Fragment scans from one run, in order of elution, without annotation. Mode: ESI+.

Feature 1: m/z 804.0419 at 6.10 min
# mz  I
86.0972  2
182.0567  5
184.0723  80
185.0766  9
623.5044  76
782.5615  83
783.5801  100
783.6266  4
784.5742  77

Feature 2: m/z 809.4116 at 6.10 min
# mz  I
125.0001  4
184.0735  100
185.0764  47
186.0778  31
187.0804  4
806.9880  10

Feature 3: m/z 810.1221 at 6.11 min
# mz  I
125.0001  4
184.0732  100
185.0765  37
186.0773  25
187.0801  4

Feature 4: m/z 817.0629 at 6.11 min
# mz  I
125.0006  2
184.0736  63
185.0768  6
631.5540  3
769.4779  3
806.5645  38
807.5687  72
808.5696  100
809.5777  59
810.5796  20

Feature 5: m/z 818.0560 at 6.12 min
# mz  I
124.9991  2
184.0731  69
185.0757  8
478.3225  3
550.3284  6
629.5457  4
645.4818  16
646.4875  12
769.4547  7
769.4805  11
770.4703  11
806.5670  86
807.5624  100
808.5693  14
809.5755  8
810.5845  6
811.5911  3
818.0497  19

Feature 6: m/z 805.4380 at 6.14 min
# mz  I
182.0563  11
184.0722  36
185.0747  4
550.3170  2
621.4607  3
621.4897  4
622.4863  9
623.4983  14
624.5042  100
718.5983  2
745.4620  2
746.4759  12
759.5602  3
769.4795  3
782.5629  16
783.5486  2
783.5828  4
784.5851  5
785.5716  4
802.9863  3

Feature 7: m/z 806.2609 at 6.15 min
# mz  I
86.0976  5
124.9997  11
166.0623  3
184.0723  100
184.8574  8
184.9624  6
185.0651  5
185.1675  6
478.3264  4
496.3379  8
550.3250  5
623.4996  4
803.9914  29

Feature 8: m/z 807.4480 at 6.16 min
# mz  I
86.0976  4
124.9997  10
166.0620  2
184.0722  100
184.8555  4
184.9613  6
185.0743  35
496.3350  4
497.3412  4
551.3301  2
624.5032  3
804.9923  22

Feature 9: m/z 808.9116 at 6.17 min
# mz  I
86.0977  2
124.9997  5
184.0727  100
185.0756  29
186.0770  10
805.9896  5

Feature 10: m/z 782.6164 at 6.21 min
# mz  I
86.0981  5
125.0001  13
166.0628  3
184.0728  100
184.8583  9
184.9656  6
185.0650  7
185.1685  7
478.3263  3
496.3391  9
526.3267  4
599.5021  2
780.0724  23

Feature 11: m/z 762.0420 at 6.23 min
# mz  I
124.9996  4
184.0727  100
185.0758  42
186.0779  34
187.0800  5

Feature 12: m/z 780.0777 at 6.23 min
# mz  I
125.0003  3
184.0722  100
185.0760  12
186.0840  3
575.4967  2
575.5206  3
597.4862  10
599.4962  5
623.5109  2
624.5062  3
721.4720  15
758.5644  58
759.5648  93
760.5711  44
778.0718  3

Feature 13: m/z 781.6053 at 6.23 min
# mz  I
146.9843  4
184.0725  100
185.0755  13
186.0714  4
576.4956  6
576.5214  6
598.4594  5
598.4843  24
600.5085  13
621.4753  8
623.4860  5
623.5082  10
722.4701  33
745.4779  5
758.5603  18
758.5845  10
759.5693  9
760.5718  8
761.5684  6
764.5203  39
779.0775  9

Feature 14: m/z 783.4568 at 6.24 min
# mz  I
86.0979  3
125.0005  9
184.0730  100
185.0754  39
496.3385  3
497.3427  3
781.0720  15

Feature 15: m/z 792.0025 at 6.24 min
# mz  I
184.0728  31
185.0760  3
606.5570  3
623.5000  15
649.5175  8
650.5198  100
651.5239  53
758.5666  29
759.5700  12
760.5753  5
782.5659  27
783.5680  43
784.5720  22

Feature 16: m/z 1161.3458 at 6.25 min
# mz  I
184.0720  14
597.4855  2
758.5654  100
759.5629  21
759.5899  4
760.5718  4
760.6015  2
780.5253  5
781.5623  5
782.5668  99
783.5641  19
804.5303  3
804.5571  2
805.5369  3
806.5663  29
807.5641  3
832.5714  3
1161.3286  9

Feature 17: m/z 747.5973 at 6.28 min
# mz  I
125.0009  1
184.0727  26
185.0746  1
277.2518  1
278.2549  1
362.2458  5
363.2472  3
364.2619  1
383.2548  1
384.2631  1
385.2729  3
386.2759  4
604.5334  1
606.4933  3
720.5518  1
729.5861  1
747.5912  100

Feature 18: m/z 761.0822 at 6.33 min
# mz  I
124.9995  4
184.0730  100
185.0759  34
186.0773  19
758.1503  2
759.1468  2

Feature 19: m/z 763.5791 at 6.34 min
# mz  I
164.0087  1
184.0737  9
185.0776  4
186.0781  5
187.0803  2
565.5403  1
578.5188  1
582.5510  1
583.5479  2
600.5095  2
600.5562  1
601.5579  7
621.4908  2
622.4870  14
623.5029  2
640.5018  1
719.4562  1
720.4650  8
761.0721  1
763.5847  100

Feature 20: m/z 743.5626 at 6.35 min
# mz  I
313.2725  3
314.2768  6
315.2798  4
599.5010  2
600.5049  24
601.5091  21
602.5116  100

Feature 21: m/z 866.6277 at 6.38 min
# mz  I
184.0730  13
681.5782  5
808.5834  100
866.6320  34

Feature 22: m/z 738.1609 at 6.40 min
# mz  I
164.0055  3
184.0730  37
185.0731  11
186.0769  10
187.0790  4
313.2738  14
575.4988  56
576.4976  2
576.5229  4
577.5027  4
597.4847  100
599.4964  15
600.4918  11
601.5044  8
623.4966  7
695.4435  7
695.4619  5
716.5070  6
717.5229  10
718.5100  4
718.5253  4
721.4763  6

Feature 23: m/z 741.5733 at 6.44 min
# mz  I
313.2733  8
314.2766  7
599.5005  11
600.5032  100

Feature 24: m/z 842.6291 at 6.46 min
# mz  I
184.0728  19
657.5700  10
659.5038  3
701.5449  11
759.5715  3
783.4898  2
784.5795  100

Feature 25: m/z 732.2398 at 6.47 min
# mz  I
124.9988  2
184.0736  100
185.0767  11
714.5977  4

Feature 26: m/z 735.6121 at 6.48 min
# mz  I
86.0982  2
125.0001  5
184.0732  100
185.0760  32
733.2210  6

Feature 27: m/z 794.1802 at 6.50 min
# mz  I
86.0979  3
125.0006  6
184.0733  100
185.0762  36
186.0776  11
653.5345  3
792.0558  7

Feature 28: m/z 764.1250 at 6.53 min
# mz  I
184.0737  11
185.0787  2
579.5334  5
623.5009  100

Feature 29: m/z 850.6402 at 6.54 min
# mz  I
184.0725  12
626.5190  4
735.5703  5
749.5259  5
767.5772  3
792.5859  100
850.6391  27

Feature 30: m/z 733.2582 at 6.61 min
# mz  I
124.9991  3
182.0566  3
184.0730  100
185.0768  16
186.0781  6
551.4882  6
552.5107  24
731.2548  4

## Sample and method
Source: Mus musculus
Enos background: +/+
Material: kidney
Health: diabetic
Genotype: db/db
Data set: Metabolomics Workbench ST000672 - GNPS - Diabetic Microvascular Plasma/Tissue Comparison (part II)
